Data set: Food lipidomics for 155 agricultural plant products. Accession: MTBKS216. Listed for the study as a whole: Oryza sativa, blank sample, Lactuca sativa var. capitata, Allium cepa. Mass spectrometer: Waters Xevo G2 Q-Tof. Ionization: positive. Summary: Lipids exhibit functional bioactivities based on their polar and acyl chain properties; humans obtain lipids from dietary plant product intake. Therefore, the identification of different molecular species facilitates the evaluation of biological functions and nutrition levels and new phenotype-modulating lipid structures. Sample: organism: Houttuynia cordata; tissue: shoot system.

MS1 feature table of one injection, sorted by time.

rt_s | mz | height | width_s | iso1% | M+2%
103 | 873.484 | 5.0e2 | 3 | - | -
103 | 197.004 | 3.8e2 | 2 | - | -
103 | 449.346 | 4.5e2 | 2 | - | -
104 | 508.306 | 4.7e2 | 2 | - | -
104 | 521.335 | 3.1e2 | 2 | - | -
104 | 188.961 | 8.1e2 | 2 | - | -
104 | 538.349 | 6.5e2 | 3 | - | -
104 | 171.146 | 6.5e2 | 2 | - | -
104 | 584.413 | 1.8e3 | 2 | - | -
104 | 300.289 | 8.9e2 | 4 | 34 | -
104 | 520.344 | 8.1e2 | 2 | - | -
104 | 259.204 | 4.5e2 | 1 | - | -
104 | 419.370 | 3.7e2 | 3 | - | -
104 | 615.407 | 2.8e2 | 6 | - | -
104 | 418.329 | 1.9e3 | 3 | - | -
104 | 147.932 | 1.1e3 | 11 | - | -
104 | 633.415 | 3.3e2 | 4 | - | -
105 | 301.221 | 4.6e2 | 2 | - | -
105 | 129.104 | 3.4e2 | 1 | - | -
105 | 620.433 | 3.2e2 | 3 | - | -
105 | 419.328 | 1.2e3 | 1 | - | -
105 | 619.435 | 1.1e3 | 5 | 62 | -
105 | 326.379 | 7.0e2 | 3 | - | -
105 | 408.265 | 3.8e2 | 3 | - | -
105 | 448.340 | 3.9e2 | 2 | - | -
105 | 307.206 | 3.7e2 | 3 | - | -
105 | 163.038 | 3.2e2 | 3 | - | -
105 | 144.982 | 3.1e2 | 2 | - | -
105 | 171.150 | 8.0e2 | 2 | - | -
106 | 274.159 | 6.9e2 | 2 | - | -
106 | 1009.557 | 5.8e2 | 1 | - | -
106 | 599.413 | 3.8e2 | 3 | - | -
106 | 149.931 | 8.0e2 | 11 | - | -
106 | 207.159 | 3.1e2 | 4 | - | -
106 | 169.123 | 7.8e2 | 2 | - | -
106 | 199.173 | 4.6e2 | 4 | - | -
106 | 349.262 | 4.0e2 | 2 | - | -
106 | 556.435 | 3.5e2 | 3 | - | -
106 | 355.099 | 3.3e2 | 2 | - | -
107 | 433.350 | 2.1e3 | 5 | - | -
107 | 1009.805 | 8.7e2 | 1 | - | -
107 | 620.410 | 4.3e2 | 5 | - | -
107 | 460.377 | 4.1e2 | 3 | - | -
107 | 279.159 | 3.6e2 | 3 | - | -
107 | 584.418 | 1.7e3 | 3 | - | -
107 | 188.960 | 8.1e2 | 2 | - | -
107 | 556.450 | 2.9e2 | 3 | - | -
107 | 434.346 | 5.0e2 | 2 | - | -
107 | 332.260 | 4.2e2 | 2 | - | -
107 | 438.267 | 3.5e2 | 1 | - | -
107 | 714.259 | 5.9e2 | 4 | 36 | -
107 | 1009.825 | 3.3e2 | 3 | - | -
108 | 227.200 | 1.9e3 | 3 | - | -
108 | 533.354 | 5.7e2 | 1 | - | -
108 | 349.256 | 4.6e2 | 2 | - | -
108 | 367.269 | 3.4e2 | 1 | - | -
108 | 546.365 | 1.7e3 | 3 | - | -
108 | 512.415 | 4.4e2 | 2 | - | -
108 | 602.421 | 4.4e2 | 3 | - | -
109 | 518.338 | 1.5e3 | 4 | 35 | 30
109 | 574.357 | 8.5e2 | 3 | - | -
109 | 149.927 | 5.9e2 | 2 | - | -
109 | 1010.301 | 4.6e2 | 2 | - | -
109 | 634.418 | 4.5e2 | 2 | - | -
109 | 1010.063 | 4.0e2 | 5 | 83 | -
109 | 532.352 | 1.2e3 | 4 | - | -
109 | 547.387 | 5.7e2 | 3 | - | -
109 | 301.216 | 5.2e2 | 2 | - | -
109 | 548.369 | 2.8e2 | 2 | - | -
109 | 139.122 | 2.9e2 | 2 | - | -
110 | 531.331 | 7.9e2 | 2 | - | -
110 | 149.023 | 5.0e2 | 5 | - | -
110 | 1009.811 | 4.8e2 | 3 | - | -
110 | 170.134 | 4.6e2 | 2 | - | -
110 | 601.425 | 4.6e2 | 3 | - | -
110 | 181.121 | 3.7e2 | 2 | - | -
110 | 715.248 | 3.4e2 | 4 | - | -
110 | 362.269 | 2.2e3 | 5 | - | -
110 | 196.999 | 3.0e2 | 2 | - | -
110 | 285.222 | 2.9e2 | 2 | - | -
110 | 672.426 | 7.6e2 | 4 | - | -
110 | 188.955 | 5.9e2 | 1 | - | -
110 | 183.173 | 3.8e2 | 2 | - | -
110 | 349.272 | 9.0e2 | 2 | - | -
110 | 424.365 | 3.6e2 | 1 | - | -
110 | 603.404 | 3.4e2 | 5 | - | -
111 | 546.363 | 4.4e2 | 2 | - | -
111 | 600.428 | 3.7e2 | 3 | - | -
111 | 619.418 | 3.0e2 | 1 | - | -
111 | 438.244 | 5.7e2 | 2 | - | -
111 | 438.262 | 1.1e3 | 6 | 41 | -
111 | 413.275 | 8.5e2 | 2 | - | -
111 | 363.271 | 5.6e2 | 2 | - | -
111 | 468.383 | 3.2e2 | 2 | - | -
112 | 171.149 | 6.8e2 | 2 | - | -
112 | 295.224 | 1.6e3 | 5 | - | -
112 | 188.960 | 9.1e2 | 3 | - | -
112 | 149.024 | 6.3e2 | 1 | - | -
112 | 873.479 | 4.7e2 | 2 | - | -
112 | 301.216 | 3.2e2 | 2 | - | -
112 | 427.338 | 2.7e2 | 3 | - | -
112 | 584.411 | 5.5e2 | 2 | - | -
112 | 634.421 | 3.0e2 | 2 | - | -
112 | 673.439 | 2.7e2 | 2 | - | -
112 | 620.444 | 4.0e2 | 3 | - | -
112 | 433.250 | 4.0e2 | 3 | - | -
112 | 872.496 | 2.9e2 | 1 | - | -
113 | 226.218 | 1.1e3 | 2 | 19 | -
113 | 599.401 | 6.8e2 | 2 | - | -
113 | 194.122 | 4.5e2 | 3 | - | -
113 | 228.202 | 4.5e2 | 2 | - | -
113 | 149.933 | 8.4e2 | 6 | - | -
113 | 525.413 | 7.5e2 | 3 | - | -
113 | 181.126 | 4.7e2 | 1 | - | -
114 | 584.421 | 5.2e2 | 2 | - | -
114 | 171.154 | 4.5e2 | 4 | - | -
114 | 363.313 | 8.5e2 | 1 | - | -
114 | 170.128 | 7.2e2 | 8 | - | -
114 | 279.161 | 3.2e2 | 2 | - | -
114 | 127.115 | 2.9e2 | 1 | - | -
114 | 524.407 | 2.1e3 | 2 | - | -
114 | 190.955 | 8.6e2 | 3 | - | -
114 | 163.041 | 3.6e2 | 5 | - | -
114 | 917.662 | 3.5e2 | 2 | - | -
114 | 916.634 | 3.5e2 | 4 | - | -
114 | 169.137 | 2.9e2 | 2 | - | -
114 | 496.337 | 2.0e3 | 5 | 23 | -
114 | 522.334 | 5.3e2 | 2 | - | -
114 | 633.422 | 5.0e2 | 2 | - | -
114 | 251.188 | 3.1e2 | 1 | - | -
114 | 640.426 | 3.0e2 | 2 | - | -
115 | 602.417 | 6.6e2 | 1 | - | -
115 | 599.413 | 3.9e2 | 3 | - | -
115 | 615.402 | 3.8e2 | 4 | - | -
115 | 147.928 | 9.8e2 | 3 | - | -
115 | 583.420 | 7.9e2 | 3 | - | -
115 | 433.388 | 5.8e2 | 2 | - | -
115 | 522.361 | 4.5e2 | 2 | - | -
115 | 838.534 | 3.3e2 | 2 | - | -
115 | 584.415 | 2.9e2 | 5 | - | -
115 | 601.409 | 5.0e2 | 4 | - | -
115 | 501.376 | 4.0e2 | 5 | - | -
115 | 282.207 | 3.2e2 | 3 | - | -
115 | 149.932 | 1.2e3 | 13 | - | -
115 | 454.292 | 8.3e2 | 4 | 34 | -
115 | 241.216 | 3.4e2 | 2 | - | -
115 | 309.229 | 3.1e2 | 5 | - | -
116 | 353.267 | 1.1e3 | 3 | - | -
116 | 226.219 | 9.0e2 | 4 | - | -
116 | 504.369 | 3.0e2 | 2 | - | -
116 | 385.329 | 2.4e3 | 4 | 26 | -
116 | 432.382 | 2.2e3 | 4 | 25 | 10
116 | 281.209 | 5.5e2 | 4 | - | -
116 | 304.231 | 3.5e2 | 2 | - | -
116 | 475.344 | 2.7e2 | 2 | - | -
117 | 517.394 | 5.4e2 | 3 | - | -
117 | 524.358 | 3.7e2 | 4 | - | -
117 | 199.173 | 6.4e2 | 3 | - | -
117 | 107.069 | 4.2e2 | 1 | - | -
117 | 391.286 | 3.2e2 | 4 | - | -
117 | 297.228 | 2.9e2 | 2 | - | -
117 | 199.169 | 9.2e2 | 3 | - | -
117 | 522.345 | 6.5e2 | 3 | - | -
117 | 508.414 | 5.6e2 | 2 | - | -
117 | 169.133 | 3.3e2 | 1 | - | -
117 | 163.044 | 3.0e2 | 2 | - | -
117 | 497.350 | 3.1e2 | 2 | - | -
118 | 211.205 | 1.3e3 | 2 | - | -
118 | 474.395 | 8.5e2 | 2 | 19 | -
118 | 466.401 | 4.8e2 | 3 | - | -
118 | 197.003 | 4.0e2 | 2 | - | -
118 | 147.934 | 1.1e3 | 6 | - | -
118 | 285.229 | 4.2e2 | 2 | - | -
119 | 309.225 | 3.6e2 | 4 | - | -
119 | 349.254 | 3.0e2 | 2 | - | -
119 | 274.159 | 1.2e3 | 3 | - | -
119 | 190.959 | 7.4e2 | 8 | - | -
119 | 279.163 | 2.7e2 | 1 | - | -
119 | 599.424 | 6.1e2 | 2 | - | -
119 | 301.218 | 4.9e2 | 3 | - | -
119 | 181.121 | 3.4e2 | 2 | - | -
119 | 348.250 | 9.3e2 | 4 | - | -
119 | 171.150 | 7.6e2 | 8 | - | -
119 | 600.413 | 7.5e2 | 6 | - | -
119 | 261.223 | 5.9e2 | 3 | - | -
119 | 609.291 | 5.6e2 | 2 | - | -
119 | 348.269 | 2.9e2 | 2 | - | -
120 | 522.352 | 6.2e2 | 3 | - | -
120 | 219.175 | 3.1e2 | 2 | - | -
120 | 118.089 | 6.5e2 | 1 | - | -
120 | 305.242 | 4.2e2 | 4 | - | -
120 | 275.167 | 3.2e2 | 3 | - | -
120 | 504.392 | 2.7e2 | 2 | - | -
120 | 376.273 | 7.2e2 | 2 | - | -
120 | 275.264 | 6.3e2 | 2 | - | -
120 | 374.267 | 9.4e2 | 4 | - | -
120 | 366.246 | 7.1e2 | 4 | - | -
120 | 242.248 | 5.4e2 | 2 | - | -
121 | 601.424 | 9.2e2 | 3 | - | -
121 | 599.402 | 8.2e2 | 1 | - | -
